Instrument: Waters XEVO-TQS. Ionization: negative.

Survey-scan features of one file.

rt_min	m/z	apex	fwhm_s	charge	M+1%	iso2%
9.01	326.242	7.1e7	45	-	-	-
9.01	338.664	6.8e7	41	-	-	-
9.01	326.178	6.6e7	39	-	-	-
9.01	326.114	6.6e7	45	-	-	-
9.01	339.816	5.8e7	35	-	-	-
9.01	297.555	5.3e7	49	-	-	-
9.01	340.137	4.4e7	35	-	-	-
9.01	339.944	4.1e7	47	-	-	-
9.01	312.603	3.9e7	37	-	-	-
9.01	340.201	3.9e7	39	-	-	-
9.01	340.329	3.8e7	35	-	-	-
9.01	340.393	3.4e7	37	-	-	-
9.01	312.667	3.1e7	53	-	-	-
9.01	338.600	2.6e7	43	-	-	-
9.01	296.595	2.4e7	43	-	-	-
9.01	312.987	2.2e7	51	-	-	-
9.01	312.923	2.1e7	55	-	-	-
9.01	340.841	2.0e7	49	-	-	-
9.01	313.051	2.0e7	55	-	-	-
9.01	297.940	2.0e7	41	-	-	-
9.01	298.004	1.8e7	41	-	-	-
9.01	340.969	1.7e7	47	-	-	-
9.01	340.905	1.7e7	53	-	-	-
9.01	298.388	1.7e7	37	-	-	-
9.01	341.161	1.5e7	47	-	-	-
9.04	311.322	1.3e8	51	-	-	-
9.04	310.682	1.3e8	47	-	-	-
9.04	324.705	1.3e8	49	-	-	-
9.04	325.665	1.3e8	51	-	-	-
9.04	339.176	1.3e8	47	-	-	-
9.04	325.730	1.3e8	39	-	-	-
9.04	325.794	1.1e8	37	-	-	-
9.04	168.844	1.0e8	67	-	-	-
9.04	169.164	9.3e7	69	-	-	-
9.04	325.858	8.0e7	47	-	-	-
9.04	62.021	7.9e7	51	-	-	-
9.04	325.922	7.6e7	39	-	-	-
9.04	325.986	7.2e7	39	-	-	-
9.04	168.524	7.0e7	69	-	-	-
9.04	62.149	7.0e7	51	-	-	-
9.04	62.213	6.9e7	51	-	-	-
9.04	136.247	6.7e7	53	-	-	-
9.04	326.050	6.5e7	39	-	-	-
9.04	326.434	6.4e7	41	-	-	-
9.04	326.306	6.4e7	45	-	-	-
9.04	326.370	6.3e7	45	-	-	-
9.04	326.498	5.9e7	39	-	-	-
9.04	311.835	5.8e7	39	-	-	-
9.04	326.626	5.2e7	37	-	-	-
9.04	326.562	5.1e7	39	-	-	-
9.04	312.155	4.9e7	41	-	-	-
9.04	312.219	4.8e7	45	-	-	-
9.04	312.411	4.8e7	43	-	-	-
9.04	312.347	4.6e7	49	-	-	-
9.04	324.577	4.5e7	37	-	-	-
9.04	312.283	4.5e7	47	-	-	-
9.04	296.659	4.3e7	41	-	-	-
9.04	136.375	4.1e7	57	-	-	-
9.04	61.509	4.0e7	53	-	-	-
9.04	326.754	3.6e7	49	-	-	-
9.04	61.445	2.8e7	39	-	-	-
9.04	340.713	2.8e7	47	-	-	-
9.04	340.649	2.7e7	35	-	-	-
9.04	312.731	2.6e7	53	-	-	-
9.04	327.266	2.5e7	45	-	-	-
9.04	313.179	2.3e7	49	-	-	-
9.04	340.777	2.3e7	49	-	-	-
9.04	313.115	2.1e7	53	-	-	-
9.04	297.876	2.0e7	49	-	-	-
9.04	313.371	1.8e7	51	-	-	-
9.04	313.307	1.8e7	51	-	-	-
9.04	324.513	1.8e7	59	-	-	-
9.04	224.684	1.6e7	69	-	-	-
9.04	341.353	1.6e7	43	-	-	-
9.07	311.515	1.3e8	49	-	-	-
9.07	339.112	1.3e8	49	-	-	-
9.07	338.920	1.3e8	47	-	-	-
9.07	311.643	1.2e8	49	-	-	-
9.07	61.893	8.0e7	41	-	-	-
9.07	297.427	7.9e7	41	-	-	-
9.07	297.107	7.9e7	43	-	-	-
9.07	296.915	7.7e7	41	-	-	-
9.07	297.363	7.6e7	41	-	-	-
9.07	297.235	7.4e7	45	-	-	-
9.07	297.299	7.4e7	43	-	-	-
9.07	296.787	7.1e7	41	-	-	-
9.07	297.491	6.3e7	41	-	-	-
9.07	311.899	5.4e7	47	-	-	-
9.07	312.027	5.3e7	41	-	-	-
9.07	312.091	5.3e7	45	-	-	-
9.07	311.963	4.9e7	41	-	-	-
9.07	312.475	4.4e7	49	-	-	-
9.07	340.265	3.7e7	39	-	-	-
9.07	340.457	3.4e7	45	-	-	-
9.07	297.748	3.0e7	41	-	-	-
9.07	327.074	2.6e7	35	-	-	-
9.07	326.946	2.4e7	49	-	-	-
9.07	327.010	2.4e7	47	-	-	-
9.07	327.138	2.4e7	43	-	-	-
9.07	327.458	2.3e7	47	-	-	-
9.07	327.394	2.2e7	41	-	-	-
9.07	298.324	1.8e7	49	-	-	-
9.07	298.132	1.8e7	41	-	-	-
9.07	341.225	1.6e7	49	-	-	-
9.07	298.260	1.6e7	47	-	-	-
9.11	312.795	2.4e7	55	-	-	-
9.11	313.499	1.4e7	55	-	-	-
9.18	691.123	1.5e7	35	-	-	-
9.24	221.739	1.7e7	6	-	-	-
9.24	223.852	1.6e7	10	-	-	-
9.24	221.803	1.5e7	8	-	-	-
9.31	134.710	5.6e7	16	-	-	-
9.31	134.774	5.2e7	12	-	-	-
9.31	134.646	5.2e7	16	-	-	-
9.31	134.582	4.9e7	20	-	-	-
9.31	134.518	4.7e7	16	-	-	-
9.31	132.789	4.4e7	20	-	-	-
9.31	132.597	4.0e7	20	-	-	-
9.31	132.533	3.8e7	22	-	-	-
9.31	134.454	3.7e7	16	-	-	-
9.31	132.469	3.2e7	22	-	-	-
9.31	134.390	2.7e7	29	-	-	-
9.31	133.237	2.4e7	16	-	-	-
9.31	136.888	2.3e7	18	-	-	-
9.31	136.632	2.1e7	20	-	-	-
9.31	136.952	2.1e7	35	-	-	-
9.31	133.301	1.9e7	16	-	-	-
9.31	253.564	1.5e7	24	-	-	-
9.35	232.817	6.7e7	12	-	-	-
9.35	232.753	6.4e7	10	-	-	-
9.35	232.881	5.7e7	12	-	-	-
9.35	232.689	5.4e7	12	-	-	-
9.35	233.009	5.3e7	10	-	-	-
9.35	232.625	5.3e7	10	-	-	-
9.35	232.945	5.3e7	10	-	-	-
9.35	232.497	5.3e7	10	-	-	-
9.35	232.561	4.8e7	14	-	-	-
9.35	234.674	4.7e7	10	-	-	-
9.35	234.738	4.7e7	10	-	-	-
9.35	232.433	4.7e7	14	-	-	-
9.35	234.610	4.4e7	12	-	-	-
9.35	233.073	4.4e7	12	-	-	-
9.35	232.369	4.2e7	10	-	-	-
9.35	233.137	4.2e7	10	-	-	-
9.35	234.802	4.1e7	10	-	-	-
9.35	234.546	4.1e7	12	-	-	-
9.35	234.866	4.0e7	12	-	-	-
9.35	234.482	4.0e7	10	-	-	-
9.35	235.122	3.7e7	12	-	-	-
9.35	234.418	3.6e7	10	-	-	-
9.35	234.994	3.6e7	14	-	-	-
9.35	234.930	3.6e7	12	-	-	-
9.35	230.576	3.6e7	10	-	-	-
9.35	233.201	3.6e7	10	-	-	-
9.35	230.704	3.5e7	12	-	-	-
9.35	235.058	3.4e7	12	-	-	-
9.35	230.832	3.4e7	12	-	-	-
9.35	230.768	3.3e7	10	-	-	-
9.35	231.024	3.2e7	10	-	-	-
9.35	234.354	3.1e7	10	-	-	-
9.35	230.960	3.0e7	10	-	-	-
9.35	230.896	2.9e7	10	-	-	-
9.35	230.512	2.8e7	10	-	-	-
9.35	230.640	2.8e7	10	-	-	-
9.35	230.448	2.7e7	10	-	-	-
9.35	230.384	2.7e7	10	-	-	-
9.35	234.290	2.6e7	10	-	-	-
9.35	231.088	2.6e7	10	-	-	-
9.35	235.186	2.2e7	16	-	-	-
9.35	230.320	2.1e7	10	-	-	-
9.35	232.241	2.1e7	12	-	-	-
9.35	233.265	2.0e7	12	-	-	-
9.35	231.152	2.0e7	10	-	-	-
9.35	231.216	1.9e7	10	-	-	-
9.35	236.787	1.9e7	12	-	-	-
9.35	230.256	1.8e7	8	-	-	-
9.35	236.723	1.6e7	12	-	-	-
9.35	236.659	1.6e7	12	-	-	-
9.35	236.595	1.6e7	12	-	-	-
9.35	236.915	1.5e7	12	-	-	-
9.35	236.467	1.5e7	12	-	-	-
9.35	236.531	1.5e7	12	-	-	-
9.35	257.855	1.5e7	24	-	-	-
9.35	236.851	1.5e7	12	-	-	-
9.35	235.250	1.5e7	12	-	-	-
9.38	232.305	3.3e7	12	-	-	-
9.38	174.927	3.0e7	8	-	-	-
9.38	174.991	2.9e7	8	-	-	-
9.38	174.863	2.9e7	8	-	-	-
9.38	175.055	2.7e7	8	-	-	-
9.38	174.735	2.7e7	8	-	-	-
9.38	174.799	2.7e7	8	-	-	-
9.38	174.671	2.4e7	8	-	-	-
9.38	175.120	2.4e7	8	-	-	-
9.38	175.184	2.2e7	8	-	-	-
9.38	175.312	2.1e7	8	-	-	-
9.38	159.750	1.6e7	8	-	-	-
9.38	191.065	1.6e7	8	-	-	-
9.38	191.129	1.5e7	8	-	-	-
